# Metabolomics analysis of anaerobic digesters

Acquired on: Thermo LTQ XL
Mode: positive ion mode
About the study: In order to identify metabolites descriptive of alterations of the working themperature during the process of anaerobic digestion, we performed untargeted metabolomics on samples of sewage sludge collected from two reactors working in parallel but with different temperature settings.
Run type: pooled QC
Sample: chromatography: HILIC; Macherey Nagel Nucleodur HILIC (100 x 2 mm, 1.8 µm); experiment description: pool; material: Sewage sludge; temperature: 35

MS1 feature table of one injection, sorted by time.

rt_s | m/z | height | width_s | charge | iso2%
349 | 104.992 | 4.2e4 | 5 | - | -
349 | 319.303 | 2.5e4 | 10 | - | -
349 | 166.974 | 1.3e4 | 13 | - | -
349 | 362.326 | 8.6e3 | 24 | - | -
350 | 306.060 | 1.7e5 | 26 | - | -
350 | 111.066 | 2.7e4 | 23 | - | -
350 | 183.062 | 1.5e4 | 20 | - | -
350 | 114.892 | 8.4e3 | 32 | - | -
351 | 144.982 | 2.4e5 | 5 | - | -
351 | 342.212 | 2.9e4 | 35 | - | -
351 | 453.332 | 1.8e4 | 12 | - | -
351 | 135.024 | 1.1e4 | 15 | - | -
351 | 286.121 | 1.1e4 | 22 | - | -
351 | 268.111 | 9.7e3 | 5 | - | -
351 | 364.306 | 8.6e3 | 6 | - | -
351 | 274.237 | 8.5e3 | 13 | - | -
352 | 60.044 | 2.5e5 | 5 | - | -
352 | 498.400 | 1.8e4 | 18 | - | -
352 | 268.098 | 1.6e4 | 16 | - | -
352 | 326.157 | 8.8e3 | 20 | - | -
353 | 244.093 | 2.6e5 | 31 | - | -
353 | 360.222 | 2.1e4 | 39 | - | -
353 | 512.399 | 2.0e4 | 16 | - | -
354 | 144.982 | 2.3e5 | 15 | - | -
354 | 308.058 | 1.1e4 | 34 | - | -
354 | 343.215 | 8.3e3 | 15 | - | -
356 | 286.150 | 1.9e4 | 27 | - | -
356 | 493.305 | 1.2e4 | 15 | - | -
356 | 59.061 | 1.1e4 | 5 | - | -
356 | 326.378 | 1.5e5 | 8 | 1 | -
357 | 165.109 | 2.1e4 | 16 | - | -
357 | 120.966 | 1.9e4 | 13 | - | -
358 | 104.992 | 3.8e4 | 10 | - | -
358 | 244.263 | 2.0e4 | 17 | - | -
358 | 182.948 | 1.7e4 | 7 | - | -
358 | 136.940 | 1.0e4 | 8 | - | -
358 | 479.276 | 9.0e3 | 36 | - | -
359 | 59.061 | 1.1e4 | 10 | - | -
360 | 101.071 | 2.5e5 | 20 | - | -
360 | 112.895 | 3.0e4 | 26 | - | -
360 | 288.253 | 1.8e4 | 10 | - | -
360 | 124.086 | 1.6e4 | 25 | - | -
360 | 114.091 | 1.5e4 | 26 | - | -
360 | 326.067 | 8.8e3 | 18 | - | -
360 | 96.922 | 8.5e3 | 22 | - | -
361 | 83.060 | 2.0e4 | 25 | - | -
362 | 60.044 | 2.5e5 | 4 | - | -
362 | 286.310 | 1.7e4 | 15 | - | -
362 | 363.141 | 1.4e4 | 17 | - | -
363 | 74.096 | 4.6e4 | 138 | - | -
363 | 274.278 | 2.2e4 | 10 | - | -
363 | 242.080 | 8.9e3 | 20 | - | -
364 | 487.177 | 1.2e4 | 20 | - | -
365 | 101.071 | 2.9e5 | 6 | 1 | -
365 | 282.048 | 2.8e4 | 26 | - | -
365 | 381.152 | 1.2e4 | 40 | - | -
365 | 411.321 | 8.3e3 | 7 | - | -
366 | 60.044 | 2.6e5 | 10 | - | -
366 | 356.388 | 4.4e4 | 7 | - | -
366 | 270.315 | 2.8e4 | 10 | 1 | -
366 | 332.331 | 4.7e4 | 8 | 1 | -
367 | 287.116 | 3.8e4 | 20 | - | -
367 | 474.290 | 1.4e4 | 25 | - | -
367 | 394.352 | 8.9e3 | 53 | - | -
368 | 407.206 | 2.2e4 | 55 | - | -
368 | 164.106 | 1.1e4 | 17 | - | -
368 | 357.392 | 1.0e4 | 7 | - | -
368 | 164.114 | 8.3e3 | 9 | - | -
368 | 205.874 | 8.2e3 | 26 | - | -
368 | 170.128 | 8.2e3 | 4 | - | -
369 | 118.086 | 4.7e4 | 26 | - | -
369 | 113.071 | 1.1e4 | 21 | - | -
370 | 363.142 | 1.3e4 | 15 | - | -
370 | 258.242 | 8.9e3 | 24 | - | -
371 | 101.071 | 3.2e5 | 6 | 1 | -
371 | 302.305 | 5.1e4 | 13 | 1 | -
371 | 81.044 | 1.2e4 | 6 | - | -
371 | 302.269 | 1.1e4 | 25 | - | -
372 | 275.271 | 1.3e4 | 6 | - | -
373 | 288.289 | 8.8e3 | 17 | - | -
376 | 274.260 | 4.3e4 | 6 | - | -
376 | 274.244 | 2.1e4 | 20 | - | -
376 | 60.044 | 2.5e5 | 5 | - | -
376 | 274.287 | 7.9e4 | 5 | 1 | -
376 | 406.202 | 6.9e4 | 55 | - | -
376 | 322.055 | 3.7e4 | 30 | - | -
376 | 274.208 | 3.3e4 | 13 | - | -
376 | 274.241 | 1.8e4 | 21 | - | -
376 | 274.305 | 1.7e4 | 12 | - | -
376 | 274.321 | 1.4e4 | 4 | 2 | -
376 | 274.225 | 1.2e4 | 3 | - | -
376 | 212.118 | 1.0e4 | 13 | - | -
376 | 424.363 | 8.2e3 | 12 | - | -
377 | 274.339 | 3.2e4 | 10 | - | -
377 | 274.299 | 2.8e4 | 4 | 2 | -
377 | 274.249 | 2.2e4 | 13 | - | -
377 | 521.335 | 1.7e4 | 13 | - | -
377 | 400.357 | 1.1e4 | 14 | - | -
377 | 207.159 | 1.0e4 | 5 | - | -
377 | 242.238 | 1.0e4 | 24 | - | -
378 | 274.281 | 1.7e5 | 13 | 1 | 100
378 | 274.265 | 1.4e5 | 6 | - | -
378 | 274.246 | 2.1e4 | 11 | - | -
379 | 285.102 | 1.6e4 | 34 | - | -
380 | 81.987 | 1.4e4 | 21 | - | -
380 | 275.331 | 9.4e3 | 16 | - | -
381 | 59.060 | 4.0e5 | 9 | - | -
381 | 573.555 | 1.6e4 | 9 | - | -
381 | 256.257 | 9.1e3 | 21 | - | -
381 | 113.153 | 8.4e3 | 18 | - | -
382 | 274.288 | 6.5e4 | 14 | - | -
382 | 274.261 | 5.7e4 | 20 | 1 | -
382 | 275.271 | 5.7e4 | 17 | - | -
382 | 358.343 | 5.4e4 | 17 | 1 | -
382 | 520.331 | 4.8e4 | 34 | - | -
382 | 274.291 | 3.5e4 | 17 | - | -
382 | 274.300 | 2.0e4 | 9 | - | -
382 | 541.261 | 1.4e4 | 22 | - | -
382 | 277.281 | 1.2e4 | 16 | - | -
382 | 275.263 | 1.0e4 | 10 | - | -
383 | 300.289 | 2.2e5 | 12 | 1 | -
383 | 274.283 | 8.6e4 | 13 | 1 | -
383 | 274.262 | 4.9e4 | 13 | 1 | -
383 | 231.251 | 1.6e4 | 15 | - | -
383 | 199.180 | 8.5e3 | 22 | - | -
384 | 274.267 | 1.6e5 | 18 | - | -
384 | 274.142 | 3.1e4 | 22 | - | -
384 | 262.237 | 1.4e4 | 6 | - | -
385 | 318.279 | 2.0e4 | 10 | - | -
385 | 342.373 | 1.3e4 | 13 | - | -
385 | 391.353 | 1.0e4 | 13 | - | -
385 | 101.071 | 4.0e5 | 13 | - | -
385 | 274.279 | 1.9e5 | 23 | - | -
385 | 230.248 | 1.0e5 | 39 | - | -
385 | 368.425 | 7.0e4 | 13 | 1 | -
385 | 526.430 | 9.0e3 | 23 | - | -
386 | 284.098 | 1.6e5 | 31 | - | -
386 | 274.288 | 4.3e4 | 12 | - | -
386 | 112.888 | 1.5e4 | 23 | - | -
387 | 60.044 | 3.0e5 | 12 | - | -
387 | 286.274 | 3.3e4 | 18 | 1 | -
387 | 274.297 | 2.3e4 | 12 | - | -
387 | 298.346 | 1.1e4 | 13 | - | -
388 | 101.071 | 4.4e5 | 3 | - | -
388 | 272.258 | 2.0e5 | 12 | - | -
388 | 247.246 | 1.2e4 | 22 | - | -
389 | 330.311 | 6.1e4 | 12 | 1 | -
389 | 435.251 | 8.5e3 | 8 | - | -
390 | 276.277 | 1.9e4 | 12 | - | -
391 | 246.242 | 9.9e4 | 18 | - | -
391 | 310.346 | 1.2e4 | 7 | - | -
391 | 334.295 | 1.1e4 | 20 | - | -
391 | 312.362 | 9.7e3 | 11 | - | -
391 | 398.002 | 8.5e3 | 6 | - | -
392 | 60.044 | 3.1e5 | 4 | - | -
392 | 165.109 | 2.7e4 | 13 | - | -
392 | 273.262 | 2.4e4 | 13 | - | -
393 | 258.242 | 2.0e5 | 11 | 1 | -
393 | 518.316 | 1.8e4 | 15 | - | -
393 | 340.394 | 1.4e4 | 9 | - | -
393 | 318.308 | 1.3e4 | 16 | - | -
393 | 318.291 | 1.2e4 | 14 | - | -
393 | 391.353 | 1.2e4 | 5 | - | -
393 | 275.289 | 8.4e3 | 7 | - | -
393 | 277.284 | 8.4e3 | 9 | - | -
394 | 643.468 | 8.6e3 | 11 | - | -
395 | 120.966 | 1.2e4 | 18 | - | -
395 | 242.237 | 1.2e4 | 8 | - | -
396 | 614.446 | 1.5e4 | 13 | 2 | -
396 | 275.284 | 1.1e4 | 17 | - | -
396 | 81.044 | 1.1e4 | 24 | - | -
396 | 672.489 | 1.0e4 | 14 | - | -
396 | 556.907 | 9.2e3 | 16 | - | -
397 | 60.044 | 3.4e5 | 5 | - | -
397 | 284.330 | 4.4e4 | 10 | - | -
397 | 144.982 | 4.0e4 | 35 | - | -
397 | 498.363 | 1.2e4 | 22 | - | -
397 | 279.158 | 1.1e4 | 32 | - | -
397 | 56.049 | 8.8e3 | 24 | - | -
398 | 123.091 | 1.5e5 | 20 | - | -
398 | 242.284 | 1.4e5 | 25 | 1 | -
398 | 316.295 | 2.1e4 | 13 | - | -
398 | 275.271 | 2.0e4 | 7 | - | -
398 | 536.327 | 1.5e4 | 29 | - | -
398 | 225.054 | 8.8e3 | 11 | - | -
399 | 585.425 | 1.9e4 | 6 | 2 | -
399 | 274.208 | 8.8e3 | 12 | - | -
400 | 79.989 | 2.6e5 | 12 | - | -
400 | 556.404 | 2.1e4 | 12 | - | -
400 | 429.318 | 1.6e4 | 18 | 1 | -
400 | 320.307 | 1.1e4 | 14 | - | -
400 | 285.334 | 9.1e3 | 14 | - | -
401 | 320.294 | 2.8e4 | 13 | 1 | -
401 | 371.265 | 2.3e4 | 10 | - | -
401 | 527.383 | 2.0e4 | 11 | 2 | -
401 | 112.051 | 1.2e4 | 20 | - | -
401 | 164.105 | 1.1e4 | 15 | - | -
402 | 287.116 | 4.7e4 | 32 | - | -
402 | 362.326 | 4.3e4 | 17 | 1 | -
402 | 564.358 | 4.3e4 | 16 | 1 | -
402 | 325.227 | 2.4e4 | 6 | - | -
402 | 409.220 | 1.2e4 | 22 | - | -
403 | 274.267 | 7.2e4 | 10 | - | -
403 | 274.260 | 1.7e4 | 6 | - | -
403 | 256.299 | 1.3e4 | 9 | - | -
405 | 313.154 | 1.1e4 | 16 | - | -
405 | 274.238 | 8.7e3 | 9 | - | -
406 | 60.044 | 3.8e5 | 7 | - | -
406 | 214.253 | 7.0e4 | 10 | 1 | -
406 | 228.268 | 7.0e4 | 9 | 1 | -
406 | 330.336 | 3.4e4 | 33 | - | -
406 | 176.139 | 2.4e4 | 23 | - | -
406 | 111.066 | 1.9e4 | 22 | - | -
406 | 585.287 | 1.8e4 | 19 | - | -
406 | 316.321 | 9.5e3 | 22 | - | -
407 | 218.211 | 6.0e4 | 15 | 1 | -
407 | 264.195 | 1.2e4 | 10 | - | -
408 | 165.109 | 4.2e4 | 9 | 1 | -
408 | 356.352 | 3.1e4 | 15 | 1 | -
408 | 328.321 | 2.5e4 | 36 | - | -
408 | 192.141 | 1.5e4 | 34 | - | -
408 | 81.988 | 1.4e4 | 15 | - | -
408 | 435.250 | 1.3e4 | 35 | - | -
408 | 262.201 | 1.3e4 | 35 | - | -
408 | 399.358 | 1.1e4 | 14 | - | -
408 | 314.269 | 8.6e3 | 17 | - | -
409 | 83.060 | 1.3e4 | 34 | - | -
409 | 578.416 | 1.1e4 | 7 | - | -
410 | 79.989 | 3.3e5 | 8 | - | -
410 | 123.091 | 2.1e5 | 14 | - | -
410 | 118.086 | 5.9e4 | 30 | - | -
410 | 278.211 | 1.4e4 | 14 | - | -
410 | 124.087 | 1.3e4 | 15 | - | -
410 | 117.113 | 9.5e3 | 11 | - | -
411 | 164.106 | 1.8e4 | 5 | - | -
411 | 372.347 | 1.4e4 | 20 | - | -
412 | 200.237 | 2.0e5 | 8 | - | -
412 | 286.310 | 8.6e3 | 7 | - | -
412 | 303.308 | 8.6e3 | 35 | - | -
412 | 246.206 | 1.4e5 | 33 | - | -
412 | 114.091 | 1.7e4 | 33 | - | -
414 | 164.107 | 3.9e4 | 7 | - | -
414 | 459.350 | 1.0e4 | 32 | - | -
414 | 630.441 | 8.7e3 | 14 | - | -
414 | 288.117 | 8.5e3 | 15 | - | -
415 | 247.209 | 1.6e4 | 20 | - | -
415 | 562.343 | 1.1e4 | 18 | - | -
415 | 207.159 | 9.3e3 | 13 | - | -
415 | 455.347 | 9.0e3 | 37 | - | -
416 | 186.221 | 1.4e5 | 8 | 1 | -
417 | 60.044 | 3.9e5 | 8 | - | -
417 | 165.109 | 4.5e4 | 14 | - | -
417 | 201.240 | 1.9e4 | 11 | - | -
417 | 572.399 | 1.5e4 | 7 | - | -
417 | 260.258 | 1.4e4 | 14 | - | -
417 | 286.120 | 1.1e4 | 24 | - | -
417 | 456.316 | 1.1e4 | 14 | - | -
417 | 82.052 | 1.0e4 | 11 | - | -
417 | 199.180 | 1.0e4 | 24 | - | -
418 | 258.279 | 4.5e4 | 12 | - | -
418 | 514.358 | 1.0e4 | 16 | - | -
419 | 580.352 | 1.6e4 | 31 | - | -
419 | 370.295 | 1.5e4 | 15 | - | -
419 | 526.429 | 8.8e3 | 23 | - | -
420 | 118.086 | 3.2e4 | 17 | - | -
421 | 230.243 | 3.4e4 | 7 | - | -
421 | 176.139 | 1.4e4 | 5 | - | -
421 | 195.122 | 9.7e3 | 16 | - | -
421 | 60.044 | 3.7e5 | 8 | - | -
421 | 608.384 | 4.9e4 | 16 | - | -
421 | 629.313 | 2.7e4 | 14 | - | -
421 | 102.074 | 2.1e4 | 13 | - | -
421 | 358.368 | 2.1e4 | 42 | - | -
421 | 231.244 | 1.8e4 | 10 | - | -
421 | 567.328 | 1.4e4 | 28 | - | -
421 | 325.071 | 1.2e4 | 12 | - | -
421 | 114.893 | 9.1e3 | 11 | - | -
422 | 164.106 | 1.4e4 | 13 | - | -
422 | 178.125 | 1.1e4 | 11 | - | -
422 | 244.227 | 9.8e3 | 8 | - | -
424 | 287.116 | 6.0e4 | 19 | - | -
424 | 546.399 | 2.2e4 | 28 | - | -
424 | 345.188 | 9.2e3 | 9 | - | -
425 | 123.091 | 2.3e5 | 13 | - | -
425 | 130.159 | 2.1e5 | 23 | 1 | -
425 | 361.731 | 8.2e3 | 5 | - | -
426 | 334.295 | 7.1e4 | 9 | 1 | -
426 | 164.113 | 2.0e4 | 22 | - | -
426 | 334.274 | 9.6e3 | 8 | - | -
427 | 268.097 | 2.3e4 | 13 | - | -
427 | 609.387 | 1.6e4 | 16 | - | -
427 | 316.196 | 1.5e4 | 31 | - | -
427 | 81.045 | 1.2e4 | 11 | - | -
427 | 232.190 | 1.1e4 | 23 | - | -
427 | 340.238 | 1.0e4 | 13 | - | -
427 | 468.388 | 9.5e3 | 35 | - | -
428 | 298.186 | 6.0e4 | 30 | 1 | -
428 | 202.216 | 1.7e4 | 11 | - | -
428 | 503.376 | 1.3e4 | 89 | - | -
428 | 547.403 | 1.1e4 | 10 | - | -
429 | 60.044 | 3.9e5 | 5 | - | -
429 | 302.269 | 1.8e4 | 12 | - | -
429 | 337.126 | 1.7e4 | 37 | - | -
429 | 590.424 | 1.4e4 | 31 | - | -
430 | 289.284 | 1.3e4 | 8 | - | -
430 | 360.736 | 9.5e3 | 14 | - | -
430 | 325.072 | 9.3e3 | 9 | - | -
430 | 624.379 | 1.4e4 | 29 | - | -
431 | 306.263 | 1.4e4 | 38 | - | -
431 | 403.229 | 8.9e3 | 13 | - | -
432 | 289.256 | 2.2e4 | 25 | - | -
432 | 345.188 | 1.4e4 | 19 | - | -
432 | 392.222 | 1.3e4 | 6 | - | -
433 | 286.274 | 7.4e4 | 9 | - | -
433 | 319.115 | 6.1e4 | 32 | 1 | -
433 | 165.109 | 5.0e4 | 10 | - | -
433 | 346.331 | 1.5e4 | 14 | - | -
433 | 274.237 | 1.3e4 | 36 | - | -
435 | 102.074 | 2.3e4 | 10 | - | -
435 | 326.067 | 1.5e4 | 39 | - | -
435 | 359.244 | 1.4e4 | 7 | - | -
435 | 685.519 | 1.2e4 | 8 | - | -
435 | 361.162 | 1.1e4 | 15 | - | -
435 | 114.893 | 1.0e4 | 15 | - | -
436 | 164.106 | 1.9e4 | 27 | - | -
436 | 112.895 | 1.7e4 | 8 | - | -
436 | 378.321 | 1.1e4 | 23 | - | -
438 | 288.253 | 9.6e4 | 31 | - | -
438 | 652.411 | 4.0e4 | 12 | 1 | -
438 | 361.229 | 3.9e4 | 11 | - | -
438 | 673.340 | 1.8e4 | 13 | - | -
438 | 228.232 | 1.7e4 | 16 | - | -
438 | 124.094 | 1.3e4 | 34 | - | -
439 | 680.494 | 1.3e4 | 9 | - | -
440 | 279.170 | 5.5e4 | 24 | - | -
441 | 60.044 | 4.1e5 | 13 | - | -
441 | 606.368 | 1.1e4 | 29 | - | -
442 | 79.989 | 3.7e5 | 17 | - | -
442 | 286.119 | 2.4e4 | 4 | - | -
442 | 359.223 | 1.7e4 | 18 | - | -
442 | 250.180 | 1.4e4 | 10 | - | -
442 | 285.290 | 9.8e3 | 10 | - | -
442 | 207.159 | 9.0e3 | 23 | - | -
442 | 194.631 | 8.2e3 | 39 | - | -
443 | 340.259 | 1.0e5 | 11 | 2 | -
443 | 165.109 | 6.1e4 | 9 | - | -
443 | 359.239 | 2.5e4 | 12 | - | -
443 | 81.987 | 1.7e4 | 19 | - | -
443 | 359.221 | 1.6e4 | 17 | - | -
443 | 280.173 | 1.1e4 | 11 | - | -
443 | 376.227 | 1.1e4 | 5 | - | -
443 | 146.093 | 9.5e3 | 23 | - | -
444 | 737.565 | 2.0e5 | 43 | - | -
444 | 780.454 | 1.0e4 | 24 | - | -
444 | 288.117 | 9.6e3 | 9 | - | -
445 | 123.091 | 3.1e5 | 8 | - | -
445 | 361.730 | 2.1e4 | 14 | - | -
445 | 679.490 | 2.0e4 | 14 | - | -
445 | 279.159 | 1.5e4 | 14 | - | -
445 | 378.238 | 1.4e4 | 14 | - | -
445 | 264.195 | 1.2e4 | 10 | - | -
445 | 66.149 | 1.1e4 | 56 | - | -
445 | 199.039 | 9.2e3 | 10 | - | -
446 | 171.149 | 5.5e4 | 252 | - | -
446 | 698.484 | 1.9e4 | 12 | 2 | -
446 | 370.295 | 1.7e4 | 46 | - | -
447 | 265.154 | 2.5e4 | 16 | - | -
447 | 268.097 | 2.2e4 | 28 | - | -
447 | 399.357 | 1.4e4 | 16 | - | -
448 | 359.244 | 1.7e4 | 11 | - | -
449 | 696.437 | 2.6e4 | 16 | - | -
449 | 358.270 | 2.3e4 | 18 | - | -
449 | 325.073 | 1.4e4 | 21 | - | -
449 | 459.316 | 9.9e3 | 10 | - | -
449 | 391.284 | 9.4e3 | 40 | - | -
450 | 738.568 | 8.0e4 | 41 | 1 | -
450 | 359.239 | 2.7e4 | 6 | - | -
450 | 754.438 | 2.1e4 | 18 | - | -
450 | 247.209 | 1.7e4 | 33 | - | -
450 | 260.222 | 1.3e4 | 43 | - | -
451 | 114.091 | 1.6e4 | 48 | - | -
451 | 717.367 | 1.4e4 | 13 | - | -
451 | 438.378 | 1.1e4 | 37 | - | -
451 | 258.242 | 9.2e3 | 6 | - | -
451 | 286.106 | 9.0e3 | 14 | - | -
453 | 60.044 | 3.5e5 | 5 | - | -
453 | 753.435 | 5.1e4 | 26 | - | -
453 | 755.431 | 1.4e4 | 20 | - | -
453 | 120.966 | 1.1e4 | 7 | - | -
454 | 83.060 | 1.1e4 | 55 | - | -
454 | 326.066 | 9.3e3 | 38 | - | -
454 | 668.406 | 8.5e3 | 25 | - | -
455 | 155.154 | 2.8e4 | 22 | - | -
456 | 378.321 | 1.5e4 | 18 | - | -
457 | 262.201 | 1.2e4 | 36 | - | -
457 | 459.350 | 1.0e4 | 37 | - | -
457 | 280.173 | 1.0e4 | 10 | - | -
458 | 122.096 | 2.8e4 | 8 | - | -
458 | 243.287 | 9.7e3 | 7 | - | -
459 | 122.096 | 2.6e4 | 6 | - | -
